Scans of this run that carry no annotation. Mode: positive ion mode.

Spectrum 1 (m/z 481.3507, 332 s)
481.353/100.0% | 478.353/19.5% | 478.386/18.5% | 479.328/13.5% | 99.049/13.1% | 195.097/13.1% | 416.348/12.8% | 458.124/11.1% | 218.110/10.8% | 365.220/10.4% | 265.253/10.1% | 382.324/9.1% | 351.182/8.8% | 479.261/8.8% | 207.021/8.4% | 464.374/8.4% | 466.404/8.4% | 347.220/8.1%

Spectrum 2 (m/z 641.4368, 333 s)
641.441/100.0% | 638.497/29.0% | 311.308/17.4% | 244.167/11.8% | 206.137/11.5% | 392.308/11.5% | 137.098/10.6% | 399.157/10.3% | 639.386/10.3% | 475.133/9.0% | 221.192/8.1% | 309.205/8.1% | 341.238/8.1% | 639.444/8.1% | 196.008/7.8% | 633.399/7.5% | 326.195/7.2% | 537.417/7.2%

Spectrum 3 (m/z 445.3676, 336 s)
445.371/100.0% | 427.356/48.3% | 409.341/21.9% | 443.321/20.2% | 411.352/17.1% | 410.345/15.1% | 169.084/14.4% | 147.111/12.5% | 171.111/12.0% | 443.276/11.5% | 173.138/10.8% | 273.185/10.6% | 407.375/10.6% | 219.133/10.1% | 428.352/9.6% | 201.161/9.1% | 150.132/8.9% | 269.199/8.9%

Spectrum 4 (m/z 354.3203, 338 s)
331.303/100.0% | 354.317/42.8% | 313.287/25.9% | 332.305/13.3% | 311.288/13.0% | 115.058/12.9% | 147.082/12.5% | 117.071/12.0% | 295.277/11.2% | 113.073/9.6% | 89.038/8.2% | 107.046/7.8% | 335.375/6.4% | 293.283/6.2% | 314.291/6.2% | 293.136/6.0% | 131.083/5.8% | 122.066/5.4%

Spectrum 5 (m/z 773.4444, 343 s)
459.324/100.0% | 337.108/22.0% | 770.676/15.0% | 460.310/13.2% | 461.327/10.2% | 770.456/8.4% | 263.126/7.7% | 769.538/7.0% | 769.677/7.0% | 219.185/6.8% | 281.103/6.6% | 353.215/6.4% | 445.122/6.1% | 771.576/6.1% | 769.594/5.9% | 189.114/5.7% | 194.118/5.7% | 439.363/5.7%

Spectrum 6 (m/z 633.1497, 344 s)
633.152/100.0% | 373.100/9.6% | 371.102/6.6% | 372.103/5.4% | 631.461/5.1% | 299.062/4.7% | 374.094/4.7% | 357.062/4.4% | 225.043/4.1% | 358.069/3.5% | 267.992/3.3% | 630.449/3.3% | 283.042/3.0% | 223.065/2.9% | 224.067/2.9% | 430.085/2.9% | 359.077/2.8% | 209.028/2.6%

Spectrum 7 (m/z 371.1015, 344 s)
355.072/100.0% | 285.009/40.9% | 266.999/16.2% | 356.071/16.2% | 357.048/14.7% | 299.059/12.6% | 286.004/11.8% | 300.071/10.9% | 156.989/9.1% | 149.044/8.2% | 268.977/7.6% | 369.251/7.6% | 267.992/7.1% | 303.002/7.1% | 129.071/6.8% | 369.155/6.8% | 97.009/6.5% | 346.948/6.5%

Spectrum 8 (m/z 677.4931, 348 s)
365.137/100.0% | 337.103/75.1% | 175.130/17.1% | 137.105/13.5% | 204.151/12.8% | 108.084/12.4% | 166.123/12.4% | 233.175/9.1% | 365.093/8.0% | 146.108/7.4% | 195.143/6.9% | 237.103/6.9% | 467.817/6.9% | 587.611/6.7% | 452.902/6.5% | 117.090/6.3% | 663.458/6.3% | 89.056/6.1%

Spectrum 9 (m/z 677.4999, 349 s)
365.137/100.0% | 337.107/30.8% | 366.144/19.0% | 233.177/14.3% | 117.087/12.2% | 338.114/12.2% | 175.133/9.3% | 320.234/9.3% | 292.213/8.5% | 157.127/7.4% | 159.138/6.6% | 291.212/6.6% | 118.094/6.4% | 309.135/6.4% | 99.076/6.0% | 197.079/5.8% | 318.952/5.8% | 365.223/5.8%

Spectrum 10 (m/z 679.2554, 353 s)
365.137/100.0% | 337.105/53.0% | 338.108/14.6% | 366.137/14.4% | 677.438/9.1% | 675.454/7.4% | 173.114/4.4% | 620.947/4.4% | 361.207/4.2% | 441.258/4.2% | 676.442/4.2% | 350.266/4.1%

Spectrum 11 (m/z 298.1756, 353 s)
253.179/100.0% | 201.861/43.8% | 183.145/38.4% | 147.077/31.5% | 191.123/31.5% | 256.253/30.1% | 175.107/27.4% | 184.881/27.4% | 255.981/27.4% | 275.069/27.4% | 213.054/26.0% | 273.225/26.0% | 166.093/24.7% | 261.147/24.7% | 267.006/24.7% | 169.104/21.9% | 251.914/21.9%

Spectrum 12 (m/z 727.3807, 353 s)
337.104/100.0% | 338.109/31.8% | 724.466/9.1% | 413.268/7.5% | 685.442/4.2%

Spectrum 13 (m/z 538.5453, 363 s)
282.280/100.0% | 299.306/43.7% | 281.295/29.1% | 300.307/19.7% | 283.285/18.4% | 489.805/8.1% | 471.800/5.0%

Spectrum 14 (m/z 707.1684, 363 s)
707.169/100.0% | 365.140/14.0% | 371.107/9.2% | 225.051/7.3% | 357.067/6.5% | 372.100/5.8% | 373.094/5.1% | 224.068/3.8% | 299.060/3.6% | 300.063/3.6% | 375.089/3.4% | 430.101/3.4% | 365.098/3.3% | 355.079/2.9% | 283.052/2.8% | 298.081/2.7% | 366.138/2.6% | 266.993/2.5%

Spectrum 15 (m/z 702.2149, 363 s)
371.103/100.0% | 355.065/83.0% | 297.083/55.8% | 445.124/55.8% | 356.069/47.3% | 299.059/43.5% | 223.063/39.8% | 429.085/33.3% | 372.103/31.6% | 446.125/27.9% | 359.028/22.8% | 207.030/21.8% | 361.027/21.1% | 373.084/18.7% | 149.044/17.3% | 281.054/16.7% | 285.009/16.3% | 357.060/16.3%

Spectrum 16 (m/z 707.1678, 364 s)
707.170/100.0% | 365.140/29.2% | 373.101/10.0% | 223.062/8.7% | 430.089/7.2% | 371.105/7.1% | 357.073/6.4% | 705.509/6.2% | 372.102/6.1% | 431.080/5.6% | 299.069/5.5% | 225.060/5.4% | 355.070/5.3% | 447.121/5.2% | 446.133/4.9% | 705.211/4.8% | 432.090/4.6% | 337.323/4.5%

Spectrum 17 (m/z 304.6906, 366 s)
171.976/100.0% | 139.986/80.0% | 293.182/63.3% | 173.972/62.7% | 293.681/44.3% | 148.963/26.5% | 243.121/24.9% | 222.149/20.5% | 163.008/18.9% | 174.106/17.8% | 294.702/16.8% | 148.980/16.2% | 141.994/15.7% | 252.905/15.7% | 85.099/15.1% | 139.093/15.1% | 207.082/14.6% | 115.960/14.1%

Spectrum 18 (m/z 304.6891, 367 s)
293.183/100.0% | 171.976/89.9% | 139.984/80.7% | 271.169/49.6% | 179.118/36.1% | 243.113/34.4% | 81.067/33.6% | 141.982/29.4% | 282.895/26.9% | 293.689/26.1% | 270.119/25.2% | 129.066/24.4% | 290.080/24.4% | 277.199/23.5% | 111.121/22.7% | 287.188/21.0% | 126.965/20.2% | 172.978/20.2%

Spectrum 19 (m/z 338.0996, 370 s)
277.204/100.0% | 97.104/85.7% | 85.100/80.0% | 99.075/74.3% | 269.028/71.5% | 291.241/71.5% | 196.118/68.5% | 212.089/68.5% | 263.121/65.7% | 319.210/65.7% | 328.815/65.7% | 169.194/60.0% | 198.978/60.0% | 158.098/57.2% | 195.155/54.3% | 321.317/51.4%

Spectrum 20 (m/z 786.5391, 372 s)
786.533/100.0% | 337.101/22.3% | 784.051/13.7% | 784.583/13.4% | 782.540/9.4% | 207.099/8.8% | 591.870/8.8% | 273.187/8.5% | 594.198/8.5% | 223.061/8.2% | 244.175/7.9% | 162.910/7.6% | 597.034/7.6% | 679.447/7.6% | 257.134/7.3% | 504.321/7.3% | 784.339/7.3% | 179.068/7.0%

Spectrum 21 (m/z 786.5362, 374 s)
786.539/100.0% | 783.594/14.9% | 516.968/10.9% | 761.884/10.6% | 472.309/8.0% | 383.789/7.8% | 429.374/7.8% | 617.457/7.5% | 287.165/6.6% | 330.151/6.6% | 365.136/6.6% | 491.740/6.6% | 597.457/6.6% | 387.250/6.3% | 592.481/6.3% | 601.024/6.3% | 782.590/6.3% | 784.519/6.0%

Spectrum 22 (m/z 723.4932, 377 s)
663.453/100.0% | 664.457/69.4% | 607.401/29.1% | 685.442/25.0% | 551.321/23.2% | 686.445/22.4% | 608.404/15.8% | 552.346/14.3% | 166.126/14.2% | 665.475/12.5% | 117.089/11.1% | 383.148/10.1% | 495.269/8.7% | 99.078/7.4% | 496.262/6.8% | 721.488/6.6% | 101.094/6.5% | 175.128/6.5%

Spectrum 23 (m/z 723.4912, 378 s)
663.453/100.0% | 685.432/50.1% | 607.391/47.2% | 664.460/45.7% | 551.330/39.8% | 608.391/23.6% | 495.265/22.2% | 686.442/21.9% | 665.459/18.5% | 175.130/15.6% | 117.089/12.0% | 137.107/9.5% | 439.200/8.9% | 383.146/8.5% | 552.327/6.4% | 233.173/5.8% | 166.125/5.2% | 496.270/4.9%

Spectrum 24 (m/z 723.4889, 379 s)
663.457/100.0% | 664.457/67.2% | 607.391/43.5% | 685.436/41.9% | 551.331/28.2% | 495.268/24.7% | 552.333/19.7% | 608.392/16.5% | 686.440/12.0% | 439.202/11.4% | 665.464/8.2% | 383.139/7.8% | 609.398/6.2% | 495.199/6.1% | 496.267/6.1% | 327.083/5.6% | 440.206/4.9% | 233.178/4.1%

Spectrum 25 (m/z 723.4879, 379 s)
663.454/100.0% | 664.454/53.6% | 685.439/36.0% | 607.389/31.9% | 551.328/23.1% | 495.269/19.5% | 665.464/13.1% | 608.393/11.2% | 552.330/8.2% | 686.436/7.5% | 496.271/6.9% | 439.204/6.3% | 609.402/5.1% | 553.329/4.9% | 383.139/4.7% | 175.130/4.5%

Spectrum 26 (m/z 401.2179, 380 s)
352.683/100.0% | 378.004/40.3% | 354.179/39.0% | 357.997/30.3% | 353.184/26.0% | 347.986/23.0% | 353.674/23.0% | 349.002/22.0% | 399.303/18.3% | 388.007/17.3% | 377.000/15.0% | 159.972/13.0% | 284.777/11.7% | 344.677/11.3% | 115.959/11.0% | 163.087/11.0% | 369.988/11.0% | 389.727/10.7%

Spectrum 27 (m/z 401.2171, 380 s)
352.677/100.0% | 353.676/72.9% | 378.001/47.1% | 368.003/28.2% | 354.184/26.7% | 399.311/24.5% | 163.074/17.4% | 353.177/13.0% | 393.967/10.4% | 369.000/9.3% | 262.055/8.9% | 336.997/8.9% | 387.015/8.9% | 355.180/8.7% | 370.014/8.5% | 389.020/7.6% | 360.981/7.2% | 361.186/7.2%

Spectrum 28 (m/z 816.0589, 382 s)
816.065/100.0% | 814.548/33.3% | 663.458/19.4% | 607.354/10.8% | 814.217/10.1% | 337.098/9.8% | 607.393/8.8% | 247.835/8.6% | 157.100/8.1% | 267.171/7.3% | 415.080/7.3% | 505.323/7.3% | 273.182/7.1% | 361.148/6.8% | 760.497/6.5% | 357.069/6.3% | 813.643/6.3% | 154.050/6.0%

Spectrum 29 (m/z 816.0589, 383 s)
816.062/100.0% | 814.555/29.0% | 355.070/24.7% | 813.080/23.0% | 664.474/16.6% | 337.115/15.9% | 813.589/14.5% | 812.314/11.3% | 215.141/10.6% | 306.202/10.2% | 307.078/9.9% | 403.092/9.5% | 268.181/9.2% | 301.196/9.2% | 340.107/9.2% | 810.419/9.2% | 344.995/8.8% | 650.450/8.5%

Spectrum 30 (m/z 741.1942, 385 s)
299.060/100.0% | 503.108/99.7% | 429.089/68.3% | 504.111/59.1% | 355.071/42.1% | 505.106/36.0% | 301.061/31.8% | 300.061/31.6% | 239.095/29.7% | 415.039/28.7% | 430.092/26.6% | 149.042/23.8% | 281.049/20.4% | 359.028/20.2% | 356.072/19.6% | 167.055/16.8% | 341.014/15.5% | 240.093/14.2%

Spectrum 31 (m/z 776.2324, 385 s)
371.102/100.0% | 445.115/41.7% | 429.089/33.0% | 372.102/28.1% | 355.076/27.9% | 299.065/27.5% | 223.061/22.0% | 446.126/21.3% | 281.048/20.0% | 356.067/16.9% | 297.083/16.3% | 503.114/13.6% | 225.040/12.3% | 359.028/12.1% | 373.095/11.0% | 371.151/10.3% | 224.067/9.4% | 341.009/9.4%

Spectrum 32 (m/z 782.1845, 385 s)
782.183/100.0% | 373.108/47.8% | 371.099/27.8% | 361.027/23.5% | 356.074/22.6% | 337.110/21.3% | 447.115/20.4% | 664.457/20.0% | 299.059/19.1% | 446.125/18.3% | 356.180/17.0% | 357.070/16.1% | 305.224/15.7% | 448.122/15.7% | 615.220/14.3% | 708.553/13.9% | 125.069/13.5% | 338.121/13.5%

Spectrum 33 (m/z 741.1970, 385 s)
299.063/100.0% | 503.110/63.4% | 429.086/44.0% | 355.068/37.5% | 504.106/30.1% | 239.093/27.7% | 505.104/26.3% | 359.023/26.2% | 301.054/21.0% | 415.036/20.7% | 430.084/19.7% | 300.071/18.2% | 225.043/14.6% | 281.048/12.0% | 282.049/10.2% | 221.083/10.1% | 149.042/9.2% | 356.067/9.0%

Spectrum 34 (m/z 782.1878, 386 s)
782.186/100.0% | 371.106/42.3% | 357.077/26.2% | 337.110/22.6% | 356.075/22.2% | 285.012/15.1% | 149.050/14.3% | 373.089/14.3% | 137.105/14.0% | 117.087/13.6% | 301.062/13.3% | 447.120/12.9% | 685.465/12.5% | 703.618/12.5% | 320.224/12.2% | 362.041/11.5% | 99.075/11.1% | 360.065/11.1%

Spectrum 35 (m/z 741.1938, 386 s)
299.062/100.0% | 503.110/54.0% | 429.093/45.7% | 505.105/41.6% | 504.106/36.8% | 430.091/33.5% | 281.053/33.2% | 355.065/31.4% | 356.070/26.4% | 300.062/22.5% | 415.039/21.4% | 359.023/19.6% | 221.083/18.4% | 239.090/17.8% | 301.059/16.3% | 295.098/14.8% | 341.019/14.8% | 360.029/14.8%

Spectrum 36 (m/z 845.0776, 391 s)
845.077/100.0% | 843.574/40.9% | 842.113/24.2% | 841.582/17.1% | 218.107/12.1% | 380.263/12.1% | 337.116/11.7% | 563.390/11.7% | 302.957/11.4% | 649.192/11.4% | 233.174/11.0% | 381.066/9.6% | 447.300/9.6% | 842.592/9.6% | 282.214/9.3% | 511.141/9.3% | 589.332/8.9% | 215.143/8.5%

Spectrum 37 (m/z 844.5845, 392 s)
844.577/100.0% | 337.101/15.5% | 115.078/14.6% | 818.984/11.0% | 841.583/10.7% | 292.229/9.5% | 705.048/9.2% | 689.461/8.0% | 137.103/7.7% | 800.703/7.7% | 843.046/7.7% | 175.131/7.1% | 781.831/7.1% | 115.948/6.8% | 117.088/6.8% | 710.891/6.8% | 818.795/6.8% | 265.147/6.5%

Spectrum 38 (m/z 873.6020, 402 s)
873.599/100.0% | 206.146/13.7% | 563.372/12.0% | 871.136/11.8% | 338.881/11.2% | 447.284/9.8% | 679.473/9.0% | 707.507/8.7% | 253.908/7.6% | 371.234/7.6% | 272.190/7.3% | 361.753/7.3% | 638.946/7.3% | 442.808/7.0% | 522.015/6.7% | 525.544/6.7% | 622.014/6.2% | 854.604/6.2%

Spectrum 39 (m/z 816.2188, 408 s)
355.068/100.0% | 299.061/52.1% | 356.078/41.2% | 239.098/37.8% | 357.073/25.3% | 175.136/20.9% | 225.050/19.3% | 326.969/18.6% | 285.007/17.9% | 286.997/15.9% | 503.118/14.9% | 345.975/13.2% | 373.091/13.2% | 281.052/12.8% | 647.047/12.8% | 504.095/12.5% | 282.039/12.2% | 791.067/11.5%

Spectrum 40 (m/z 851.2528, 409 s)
371.103/100.0% | 355.071/94.8% | 372.102/50.0% | 445.127/36.4% | 356.071/29.7% | 299.066/27.0% | 281.050/24.2% | 359.028/23.0% | 429.091/22.7% | 357.070/20.0% | 223.062/18.2% | 297.083/17.6% | 300.058/14.6% | 291.220/13.9% | 373.090/13.6% | 358.078/12.7% | 446.118/12.4% | 227.037/11.5%

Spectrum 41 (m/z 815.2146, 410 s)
355.070/100.0% | 299.060/27.9% | 356.073/27.1% | 357.069/18.9% | 239.095/14.1% | 429.084/12.0% | 503.105/11.8% | 415.036/10.9% | 281.049/10.0% | 167.055/9.9% | 430.090/9.9% | 149.042/8.8% | 285.010/8.2% | 359.032/8.2% | 225.042/8.1% | 300.066/7.6% | 222.088/7.5% | 577.129/7.4%

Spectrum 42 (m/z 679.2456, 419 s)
365.136/100.0% | 337.103/44.6% | 366.138/21.3% | 338.104/15.6% | 677.444/8.2% | 365.183/5.8% | 365.095/4.3% | 614.830/4.2% | 291.225/4.0%

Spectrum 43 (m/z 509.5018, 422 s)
509.508/100.0% | 299.304/43.4% | 282.282/29.4% | 271.277/17.9% | 254.246/15.7% | 281.298/14.6% | 406.782/13.2% | 507.330/12.1% | 226.206/10.7% | 253.259/10.4% | 395.976/10.2% | 255.256/9.9% | 283.283/9.1% | 310.315/8.8% | 271.217/8.5% | 489.808/8.2% | 479.986/8.0% | 204.077/7.7%

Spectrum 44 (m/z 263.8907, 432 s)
262.136/100.0% | 132.086/13.6% | 133.111/12.4% | 235.893/11.5% | 244.885/10.1% | 194.867/9.8% | 145.100/9.2% | 138.978/8.3% | 244.168/7.7% | 115.956/7.1% | 121.094/6.8% | 217.889/6.8% | 261.133/6.8% | 240.878/6.5% | 150.961/6.2% | 222.857/5.9% | 230.864/5.9% | 247.056/5.9%

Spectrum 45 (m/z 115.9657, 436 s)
74.932/100.0% | 92.944/71.6% | 94.949/27.1% | 102.939/19.4% | 75.943/18.7% | 91.960/15.5%

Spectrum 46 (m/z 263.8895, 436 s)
262.135/100.0% | 240.879/26.4% | 263.891/21.9% | 216.894/14.6% | 244.884/10.8% | 207.163/10.4% | 234.905/10.4% | 212.878/9.7% | 254.889/9.7% | 220.869/9.0% | 110.058/8.3% | 153.085/7.6% | 229.956/7.6% | 138.976/6.9% | 150.947/6.9% | 236.897/6.6% | 252.907/6.6% | 145.090/6.2%

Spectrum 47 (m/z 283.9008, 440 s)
261.894/100.0% | 279.906/45.8% | 233.898/30.8% | 243.880/29.1% | 220.876/13.3% | 89.056/13.1% | 230.873/13.0% | 238.879/12.2% | 215.885/9.8% | 228.898/9.6% | 210.882/9.0% | 115.959/8.8% | 133.971/8.6% | 249.857/8.6% | 236.879/7.7% | 126.968/7.5% | 116.969/7.1% | 234.014/6.9%

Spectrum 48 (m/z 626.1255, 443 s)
623.033/100.0% | 624.034/16.1% | 622.029/13.2% | 541.007/9.7% | 289.938/4.3%

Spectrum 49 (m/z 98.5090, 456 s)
87.000/100.0% | 97.005/26.0% | 96.007/17.0% | 90.946/13.0% | 87.998/10.1% | 76.995/8.5% | 77.993/7.4%

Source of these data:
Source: Homo sapiens
MS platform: maXis
Material: feces
Clinical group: healthy
Title: DrugMetabolism
